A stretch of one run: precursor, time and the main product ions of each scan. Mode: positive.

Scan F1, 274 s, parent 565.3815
107.0838:5 251.1263:13 265.0911:5 267.1581:5 293.1678:5 365.2365:5 366.2379:5 421.2522:5 447.2708:9 448.2762:6 449.2839:23 463.3118:5 491.2976:8 507.3252:6 547.3560:10 548.3733:5 562.3389:12 563.3571:100

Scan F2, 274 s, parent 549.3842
179.1038:11 184.0738:21 191.1012:16 227.1240:18 249.1403:20 279.1538:12 293.1656:16 321.2021:23 333.1635:12 335.1806:41 336.1853:13 370.2593:12 433.2204:12 447.2744:17 449.2792:15 546.3433:12 547.2950:13 547.3606:100

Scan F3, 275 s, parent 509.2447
64.0038:41 105.0711:66 107.0855:52 138.0978:39 147.1180:52 153.0873:38 161.0965:46 165.1055:39 179.0857:39 184.0758:100 193.0885:43 213.1266:43 248.0379:42 291.1306:39 377.2345:44 479.3227:41 506.3127:41 507.2947:80

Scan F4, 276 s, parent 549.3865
166.0902:10 184.0768:8 191.1087:8 222.0642:9 237.0870:9 251.1224:16 279.1552:17 283.1863:9 308.1563:12 335.1803:25 351.2196:8 433.2402:10 447.2653:10 449.2771:9 491.2513:11 515.1719:11 532.3709:11 547.3564:100

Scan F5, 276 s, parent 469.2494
63.9036:63 98.9986:64 107.0849:93 117.0795:63 125.0963:100 135.0811:90 135.1158:92 139.1092:76 145.0993:80 153.1316:78 173.1317:77 221.1214:64 227.1290:81 236.0929:66 261.1059:91 267.1527:67 378.1488:67 466.2393:82

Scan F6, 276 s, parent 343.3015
105.0318:10 119.0545:10 137.0924:12 155.0620:10 157.0956:14 158.9592:10 163.1281:11 168.0592:10 170.9979:11 218.0772:11 221.0770:11 240.2339:100 241.2329:11 250.0557:11 256.1681:13 267.0942:11 285.0634:13 312.0785:10

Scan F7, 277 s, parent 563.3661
166.0995:14 251.1263:14 327.1766:15 361.2206:16 364.2174:15 365.2332:19 389.2120:14 445.2421:19 445.2696:17 447.2687:51 448.2703:33 450.2865:18 489.2695:23 505.3144:37 543.3295:18 547.3646:17 560.3135:16 561.3375:100

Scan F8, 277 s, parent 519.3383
163.0716:59 165.0961:54 183.1162:44 184.0714:65 193.1278:39 249.1093:39 273.1537:43 279.1561:40 291.1620:44 303.1915:39 335.1822:43 336.1825:39 363.2105:78 373.2267:39 378.2241:39 501.3029:46 517.2805:100 517.3018:70

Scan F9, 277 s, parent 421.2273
110.9812:14 119.0892:13 133.0984:13 135.0788:13 143.0894:13 146.1016:15 173.0977:29 199.8899:14 211.0918:35 233.1124:32 234.1178:18 235.1288:17 265.1413:18 361.2316:29 398.8307:15 401.2797:19 418.2276:18 419.2420:100

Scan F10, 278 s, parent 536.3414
104.1062:12 124.9980:19 147.1148:8 151.1122:9 184.0729:100 185.0766:9 191.1082:7 309.1624:10 335.1836:24 335.2179:8 393.2251:9 419.2427:31 420.2476:12 477.2740:7 518.3250:10 519.3282:8 533.3081:15 534.3055:20

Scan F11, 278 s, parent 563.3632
121.0630:19 131.0493:14 145.0278:20 149.0615:31 167.0696:17 177.0540:18 219.1012:20 371.1476:24 403.2425:15 445.2579:19 447.2711:19 461.2787:14 463.2632:14 489.2762:18 505.3121:17 543.3106:17 547.3577:14 561.3385:100

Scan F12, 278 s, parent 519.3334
121.0985:7 173.0951:7 183.1002:7 184.0736:11 213.1251:7 249.1538:7 307.1831:7 335.1851:15 363.2181:7 405.2219:7 461.2820:7 462.2068:7 501.2939:9 501.3038:8 501.3213:11 503.3301:14 517.3039:37 519.3298:100

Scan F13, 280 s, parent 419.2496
107.0858:28 149.0945:31 150.1271:30 151.0348:38 151.0593:27 157.0868:33 171.1033:32 181.0506:33 205.0839:28 211.0917:36 227.1226:30 228.1312:28 233.1143:73 245.1438:30 269.0380:28 362.2321:52 399.2347:31 417.2550:100

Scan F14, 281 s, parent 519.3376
121.0678:22 149.0520:21 161.0930:22 173.0977:34 193.1210:25 250.1124:20 291.1951:19 319.1468:32 333.1637:21 335.1838:29 351.2224:19 361.1955:24 401.2297:19 417.2528:22 419.2357:36 501.3150:24 503.3337:34 517.3060:100

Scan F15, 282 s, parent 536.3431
104.1071:19 117.0335:12 125.0001:22 145.0276:51 146.0313:13 149.0599:12 177.0546:66 178.0575:9 184.0739:100 189.0923:9 219.1036:16 309.1678:8 419.2395:12 518.3249:15 533.3157:8 533.3375:10 533.3698:8 534.3148:9

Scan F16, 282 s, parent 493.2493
119.0899:25 147.1149:22 153.0759:23 156.0964:30 165.0925:20 167.0669:25 227.1141:22 249.1115:100 267.1204:31 305.1341:31 305.1754:20 311.7063:19 335.1458:21 349.4083:19 490.3160:20 491.2635:67 491.2954:72 493.2454:68

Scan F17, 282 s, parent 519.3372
121.1015:19 149.0917:26 161.1013:20 184.0781:27 191.1040:24 317.1724:30 319.1516:32 337.2017:19 376.2256:19 403.2087:43 459.2731:19 461.3072:23 501.2793:22 501.3138:36 503.3246:21 505.3564:21 517.2732:27 517.3109:100

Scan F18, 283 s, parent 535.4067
104.1086:8 124.9990:9 145.0286:28 146.0299:7 151.0787:10 177.0546:22 184.0736:100 193.1230:12 219.0999:9 249.1458:8 277.1765:10 335.2145:10 393.2224:16 419.2401:9 518.3192:13 533.3067:23 533.3496:17 533.3806:17

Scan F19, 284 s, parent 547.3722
93.0698:24 119.0840:22 123.0408:22 125.0953:40 251.1207:36 267.1626:23 291.1968:22 307.1531:34 319.1846:23 333.1623:21 335.1796:26 388.2064:25 431.2746:26 471.2283:22 531.3621:25 544.3376:22 545.2872:42 545.3394:100

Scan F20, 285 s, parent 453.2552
119.0870:37 125.0963:36 143.0856:43 149.0979:35 163.1135:44 181.1223:63 187.0670:34 205.1222:38 209.1160:81 233.1468:82 245.0812:81 266.1396:40 267.0812:36 293.1717:42 317.1897:36 325.1583:41 450.2523:39 451.2643:100

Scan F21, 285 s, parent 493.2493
109.0663:49 123.0814:41 171.1020:38 223.1294:43 235.1009:42 243.1761:38 271.0969:44 293.1164:50 305.1310:42 319.1725:41 338.2139:49 376.2911:45 403.2457:40 417.2637:43 447.2760:38 490.3141:50 491.2929:100 491.3270:66

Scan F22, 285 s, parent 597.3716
109.1010:29 123.0407:30 193.1212:27 307.1858:43 324.1873:31 349.1828:32 350.2079:27 353.1894:27 353.2264:65 379.2104:85 393.2148:27 409.2578:100 410.2633:31 437.2442:39 455.2256:32 580.3466:39 595.2856:28 595.3438:85

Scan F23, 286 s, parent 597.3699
161.1000:42 181.0830:27 233.1140:33 245.1319:43 249.1473:24 267.1140:26 321.2008:34 335.1840:40 353.2336:42 359.1775:34 377.1982:27 379.2092:65 380.2099:27 409.2563:60 410.2683:25 578.3257:27 594.3203:38 595.3422:100

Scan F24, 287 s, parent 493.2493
109.0667:29 125.0562:28 135.0835:22 145.0284:25 145.1017:32 155.0808:20 167.0697:20 173.1285:21 191.1023:22 201.1317:20 203.1716:22 205.1235:22 251.1292:20 303.1603:28 337.1907:20 365.1911:20 369.2190:24 491.3000:100

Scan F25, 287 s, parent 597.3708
97.0613:62 107.0830:38 146.1072:38 149.1322:39 184.0726:37 336.2311:42 353.2272:45 363.2160:60 377.1945:37 379.2105:87 393.2289:40 407.2490:38 409.2473:82 437.2491:37 479.2532:51 579.3523:73 594.3434:53 595.3398:100

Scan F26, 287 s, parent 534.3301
97.0985:12 104.1073:16 124.9994:27 171.0986:29 177.0895:12 184.0743:100 185.0760:20 249.1448:20 323.1498:12 335.1827:17 358.2323:14 373.2235:13 417.2279:12 475.2610:16 516.3132:12 517.3163:12 531.3026:12 531.3607:19

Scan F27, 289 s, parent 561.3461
123.0827:32 131.0872:32 171.1042:36 249.1490:40 259.1272:36 279.1563:32 280.1719:33 335.2179:34 337.1974:41 363.2218:39 377.2304:31 378.2356:33 421.2519:36 445.2567:53 447.2724:72 543.3240:38 558.3082:47 559.3223:100

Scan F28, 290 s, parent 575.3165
125.0959:28 143.1070:23 153.0905:23 153.1219:23 157.0876:24 171.1012:42 199.0976:30 213.1128:45 227.1260:100 279.1604:24 335.2171:31 387.2029:24 401.2216:26 419.2405:25 461.2462:34 463.2634:30 519.3092:25 575.3180:82

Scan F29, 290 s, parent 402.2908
97.0672:16 98.9077:22 102.0556:41 103.0581:17 105.0685:21 117.0753:33 131.0850:17 158.1184:52 165.0540:17 171.1007:18 174.0761:100 201.9336:16 208.1066:18 230.1388:60 267.1367:17 286.1960:24 319.1586:17 319.1870:18

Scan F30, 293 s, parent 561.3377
97.0990:14 125.0956:32 157.0853:25 171.1011:34 193.1185:17 213.1112:29 227.1290:22 245.1404:13 335.1799:16 355.2126:12 359.2281:13 363.2162:14 375.2140:14 421.2522:25 545.3445:16 547.3577:20 559.3231:41 561.3381:100

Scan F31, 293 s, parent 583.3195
109.0644:51 123.0789:28 125.0940:26 167.0683:25 169.0836:31 197.0734:30 211.0909:41 227.1271:44 261.1384:26 395.2050:100 396.2044:26 409.2206:48 423.2446:26 437.2123:30 464.2665:39 580.4116:31 581.2219:27 581.3331:58

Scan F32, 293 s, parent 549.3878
123.0488:7 124.0886:8 125.0974:9 191.1018:7 235.0981:7 251.1520:7 279.1565:8 293.1447:7 333.1632:8 335.1846:9 431.2766:12 433.2882:19 434.2917:14 447.2527:7 475.2922:9 529.3391:8 531.2963:7 547.3591:100

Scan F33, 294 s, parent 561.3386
125.0934:13 171.1018:22 213.1099:15 221.1132:14 227.1289:20 231.1214:11 267.1552:17 319.1910:26 355.2090:12 363.2160:14 377.2246:12 387.2351:11 398.2197:11 421.2539:15 543.3132:13 545.3403:15 559.3186:25 561.3385:100

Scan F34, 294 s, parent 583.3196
95.0868:53 175.1130:55 179.1028:73 227.1297:57 235.1316:62 245.1452:52 323.1500:56 364.2164:57 379.2151:57 395.2034:80 406.2280:55 409.2578:53 423.2013:97 435.2697:53 437.2039:53 438.2659:53 580.3451:85 581.3364:100

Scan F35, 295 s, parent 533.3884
184.0713:17 191.1048:19 193.1195:20 203.0599:16 207.0923:18 251.1238:18 277.1751:17 319.1818:17 333.1992:26 391.2008:15 435.2729:25 450.2421:15 455.2647:15 475.2689:17 516.3098:19 530.3520:14 531.2855:42 531.3636:100

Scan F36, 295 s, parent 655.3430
109.0616:34 125.0965:32 173.0965:30 184.0744:57 205.0825:28 211.0943:59 227.1216:29 229.1236:33 241.0983:38 259.1049:28 267.1176:28 317.1864:32 336.1839:28 339.2317:33 361.2196:31 439.2403:31 455.2181:30 653.3489:100

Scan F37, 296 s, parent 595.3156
109.1038:18 157.0844:20 165.1230:19 166.0910:16 173.1279:16 193.1182:23 209.0738:16 267.1511:18 299.1540:17 351.2150:17 363.2003:16 377.1900:18 378.1972:29 407.1998:24 435.2280:16 579.3447:22 593.3317:100 595.3169:89

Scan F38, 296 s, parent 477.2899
91.0533:43 99.0468:35 125.0919:48 131.0814:44 159.1193:35 161.0981:37 187.1470:34 195.0779:35 239.1380:34 249.1846:37 317.1714:78 318.1728:40 405.2010:36 417.1788:35 417.2153:36 433.2898:42 459.3143:43 475.3015:100

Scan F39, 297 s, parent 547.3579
97.0994:13 109.1028:10 125.0961:17 171.1021:13 227.1276:19 245.1390:13 347.2329:10 359.2394:10 361.2213:9 369.2209:10 387.2325:24 431.2825:11 433.2845:14 489.2833:12 529.3453:9 545.2893:13 545.3402:64 547.3584:100

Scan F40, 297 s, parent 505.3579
105.0649:21 107.0855:19 163.1130:16 191.1039:14 211.1558:13 221.1208:12 277.1762:15 319.1848:19 320.1907:12 333.2025:13 349.1931:14 389.2142:13 389.2822:12 446.2820:12 485.2670:15 488.3409:15 503.2951:100 503.3331:99

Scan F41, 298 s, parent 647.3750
97.0999:33 111.0814:25 125.0953:37 153.0914:31 171.1024:97 195.1123:27 213.1157:27 227.1272:100 233.1113:30 333.2022:23 335.1810:34 391.2193:28 415.2244:32 441.2419:29 459.2530:31 471.2484:26 644.3603:28 645.3853:40

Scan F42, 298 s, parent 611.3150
109.0631:10 119.0885:12 125.0973:30 127.0771:11 197.0787:39 211.0941:38 213.1165:10 227.1275:20 228.1314:13 249.1093:10 401.2172:18 423.1999:100 424.2051:34 437.2151:51 438.2175:11 439.2182:10 513.3539:11 609.3259:22

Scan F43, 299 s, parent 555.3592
105.0700:46 107.0854:70 109.0991:59 133.0642:87 145.1019:61 151.1328:42 184.0730:93 189.0918:43 201.1319:66 227.1278:99 245.1414:49 247.1620:53 269.1851:50 276.2128:46 277.1761:53 293.2059:87 552.3638:49 553.2988:100

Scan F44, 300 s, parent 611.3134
125.0956:15 145.1020:14 161.1003:15 171.1012:13 211.0917:35 213.1120:15 227.1365:13 315.2097:16 339.1474:15 361.1969:17 383.2101:14 423.1944:71 437.2156:35 439.2302:15 451.1667:14 609.3211:41 609.3728:26 611.3051:100

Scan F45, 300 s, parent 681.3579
121.8525:25 163.1115:26 173.1319:50 184.0727:100 203.0995:26 251.1283:30 261.1511:28 283.1464:26 317.1793:32 355.2038:25 371.1833:25 435.2874:24 493.2423:35 494.2468:26 661.4032:27 678.3794:24 679.3388:84 679.4419:45

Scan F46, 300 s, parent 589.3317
109.1003:26 125.1062:21 171.0841:20 171.1021:29 193.1134:22 213.1110:63 227.1267:100 228.1287:34 235.0493:20 241.1408:21 267.1594:26 303.1263:22 377.1972:36 393.1853:22 404.2296:21 587.3392:37 587.3565:33 587.3890:34

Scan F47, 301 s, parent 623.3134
125.0983:30 149.0998:22 163.1130:19 171.1055:21 209.0786:84 211.0928:32 227.1316:21 267.1553:18 276.1695:19 283.1497:26 404.2410:23 435.1942:100 437.2163:56 453.2094:36 485.2230:18 620.4276:22 621.3384:38 621.3867:35

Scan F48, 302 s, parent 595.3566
97.1024:16 109.1017:13 125.0951:22 171.1006:16 185.1447:13 187.1144:12 211.0940:29 227.1293:36 245.1370:13 303.1224:12 351.2148:15 361.1976:15 379.2047:15 387.2390:22 409.2191:100 437.2144:51 438.2105:13 593.3406:32

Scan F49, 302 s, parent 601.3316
119.0910:22 125.0960:25 153.0889:25 165.0847:13 211.0920:16 227.1271:42 228.1321:18 409.2169:23 410.2177:33 413.2117:31 414.2207:13 438.2222:16 445.2641:14 487.3263:14 583.3101:13 597.3265:18 598.3251:100 599.3325:57

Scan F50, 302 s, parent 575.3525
97.1021:23 107.0857:28 125.0964:83 126.1012:19 135.0804:16 153.0911:31 171.1011:100 189.1147:21 227.1272:93 228.1319:24 245.1383:48 361.1938:16 363.2136:30 369.2246:47 387.2378:38 397.2212:20 435.2379:16 539.3235:27

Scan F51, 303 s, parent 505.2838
139.0741:14 147.1176:9 153.0653:9 161.0976:9 165.0880:9 167.1028:9 171.0839:8 209.0555:10 291.1903:9 317.1721:100 318.1751:26 319.2249:9 351.2137:9 485.3211:8 487.3306:9 503.2955:60 503.3345:81 505.2862:25

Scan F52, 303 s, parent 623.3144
125.0931:47 145.0320:53 151.0730:53 157.1044:50 177.0592:100 183.0993:48 209.0742:52 211.1069:52 224.1362:55 239.1247:49 333.2005:55 437.2119:49 455.2927:46 489.2878:45 549.3292:47 620.3826:79 621.3369:63 621.3804:99

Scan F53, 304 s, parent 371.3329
107.0555:9 109.0892:8 109.1183:9 117.0128:9 151.0426:8 151.1106:8 153.0258:8 174.0657:9 179.1118:8 207.1437:8 211.2336:8 222.0420:9 268.2635:100 269.2657:27 308.2471:8 334.2140:8 335.1781:9 356.2627:8

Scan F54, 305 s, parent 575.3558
123.0430:38 171.1043:47 191.1115:31 194.1345:31 227.1272:100 245.1385:31 277.1768:42 319.1872:34 361.1957:41 363.2134:54 377.1820:37 419.2453:40 421.2542:37 435.2336:41 461.2494:33 519.3032:35 573.3307:54 575.3559:59

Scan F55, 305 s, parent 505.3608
93.0698:23 107.0820:23 121.0645:20 149.0936:36 163.1103:34 173.0924:19 177.1238:22 265.1490:20 291.1548:19 315.1493:24 317.1739:89 318.1734:45 344.2013:19 445.2877:23 487.3449:23 488.3430:20 503.2587:31 503.3295:100

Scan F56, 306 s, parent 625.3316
97.1012:9 107.0884:8 121.0656:6 125.0948:25 126.0947:6 131.0826:5 171.1004:13 189.1151:6 211.0953:39 212.1003:8 227.1264:37 277.1747:6 415.2323:8 437.2130:100 438.2164:28 439.2208:11 623.3204:9 623.3546:8

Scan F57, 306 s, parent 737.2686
137.0583:10 147.0364:8 147.1160:9 149.0989:9 177.0537:14 184.0752:9 191.1106:10 245.1360:9 267.1573:10 351.2075:8 365.2031:10 425.2306:9 493.2702:8 543.1998:14 549.3110:8 735.4170:16 735.4625:18 737.2577:100

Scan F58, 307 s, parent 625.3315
97.1033:4 107.0854:5 125.0962:28 153.0913:5 171.1015:10 193.0788:7 209.1127:5 211.0943:49 212.0996:6 227.1275:35 228.1345:6 415.2322:8 437.2145:100 438.2183:30 455.2253:4 623.3079:6 623.3400:5 623.3696:5

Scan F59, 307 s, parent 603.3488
97.1010:14 125.0957:50 153.0901:29 171.1016:50 172.1055:9 189.1130:10 227.1274:100 228.1297:23 245.1400:10 379.2092:13 397.2221:66 398.2235:20 415.2318:44 416.2342:12 549.3040:9 567.3152:16 585.3244:10 601.3696:14

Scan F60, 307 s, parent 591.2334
137.0597:100 157.0712:23 160.0519:30 161.0629:39 175.0754:52 188.0809:24 189.0898:26 201.0627:21 203.1083:22 205.0511:47 206.0553:20 245.1353:20 247.0573:32 271.1654:20 337.2363:22 402.2294:21 589.3610:52 589.4086:40

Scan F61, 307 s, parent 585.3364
96.0879:40 97.0971:37 163.0766:36 171.1032:52 207.1026:55 213.1092:46 227.1287:79 293.2196:45 331.1898:37 359.1848:41 397.2205:36 471.2412:40 529.3445:38 530.3591:36 569.3485:52 582.3602:36 583.3372:83 585.3342:100

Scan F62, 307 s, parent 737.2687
139.0903:63 163.0746:97 184.0722:68 195.0999:79 213.1249:81 217.1237:82 233.1624:90 249.1465:71 267.1493:98 420.2748:96 421.2293:100 508.3219:68 517.2697:75 519.3024:73 547.3446:95 565.3669:64 735.3257:69 735.4352:65

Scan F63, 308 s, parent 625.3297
97.1012:15 107.0852:25 125.0961:29 135.0810:16 149.0970:25 171.0987:24 187.1485:19 189.1082:20 211.0937:88 215.1398:15 227.1261:33 342.2117:15 437.2113:100 438.2162:17 451.2322:21 456.2163:18 622.3705:21 623.3796:38

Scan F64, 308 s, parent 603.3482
97.1003:14 125.0963:44 149.0599:13 153.0918:24 154.0936:13 171.1010:58 227.1273:100 228.1295:14 245.1340:17 305.1745:13 397.2190:90 398.2253:15 415.2299:50 416.2357:22 417.2237:14 429.2527:14 567.3110:40 601.3668:39

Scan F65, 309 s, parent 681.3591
109.0999:58 117.0687:36 125.0943:38 149.0981:40 173.0995:42 184.0730:63 191.1066:60 211.0951:35 227.1252:40 267.1217:100 283.1514:47 365.1988:38 366.2063:34 373.1982:43 437.2120:63 493.2418:58 679.3776:35 679.4426:60

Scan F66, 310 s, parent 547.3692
131.0854:11 161.0923:11 183.0318:11 209.1239:10 245.0807:12 277.1764:10 279.1590:20 333.1605:9 361.2306:9 431.2758:17 433.2588:14 433.3006:9 445.2881:9 447.2638:12 448.2780:9 530.3508:9 531.3591:14 545.3433:100

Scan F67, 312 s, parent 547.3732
117.0709:11 223.1367:11 227.1265:14 249.1038:11 279.1559:13 363.2140:21 391.2049:12 405.2611:19 407.2394:12 430.2565:15 447.2769:13 449.2815:13 487.2963:15 489.3167:14 529.3326:18 530.3533:12 544.3334:15 545.3430:100

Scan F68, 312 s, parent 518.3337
104.1051:11 125.0007:23 155.1091:10 166.0604:11 184.0729:100 185.0734:11 191.1054:10 235.1344:9 250.1532:9 251.1204:13 319.1929:15 335.1826:9 363.2092:15 371.2201:10 377.2286:14 391.1948:10 403.2473:23 515.2597:11

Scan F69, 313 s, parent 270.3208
105.0684:38 108.0842:18 112.9909:20 115.0528:17 132.0475:17 134.0983:16 138.0277:15 152.0679:20 156.1883:15 158.1888:100 163.9750:16 166.0467:18 195.1388:20 203.8767:22 230.1571:20 234.7443:15 260.9196:17 268.1548:15

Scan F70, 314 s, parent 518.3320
124.9976:45 133.0296:39 159.1237:44 184.0749:100 193.1270:42 248.1350:52 249.1500:48 277.1432:56 333.2029:61 335.1840:63 363.2090:47 403.2338:50 499.3017:65 500.2955:45 501.3163:55 515.2930:62 515.3694:50 516.3004:91

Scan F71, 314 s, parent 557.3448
106.0758:58 125.1003:64 137.1273:44 163.1103:47 189.1162:47 245.1402:40 294.2111:48 317.1722:61 317.1987:41 319.1879:54 333.2018:40 345.2022:100 371.2164:54 419.2432:42 445.2530:43 463.2733:38 554.3369:58 555.3204:64

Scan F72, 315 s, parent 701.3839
63.9800:25 105.0705:37 153.0923:26 161.0920:30 184.0735:90 267.1570:27 279.1586:29 331.1853:30 365.1027:58 366.1056:31 377.2472:25 421.1219:42 510.3397:24 539.3170:100 540.3126:41 697.4460:30 699.3881:39 699.4158:49

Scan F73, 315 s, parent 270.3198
87.9632:83 120.0874:100 123.0717:95 129.8266:85 142.0850:75 155.0894:77 156.1909:98 158.1960:82 159.0827:77 162.1189:73 165.0668:78 167.0682:70 170.1124:73 185.0283:83 230.8425:68 245.0654:70 251.2806:85 267.1496:83

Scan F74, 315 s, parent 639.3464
125.0950:51 157.0960:28 171.0983:28 184.0747:29 188.0927:45 199.1416:28 211.0977:37 227.1264:43 229.1597:27 277.2213:30 311.1743:27 337.2714:83 437.2180:69 451.2302:100 463.2439:34 538.2984:30 607.2876:29 637.3483:37

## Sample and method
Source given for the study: LapTop
Acquired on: maXis
Study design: 47 runs from 96-well plate positions, measured on a maXis instrument.
Title: LapTop v2
MassIVE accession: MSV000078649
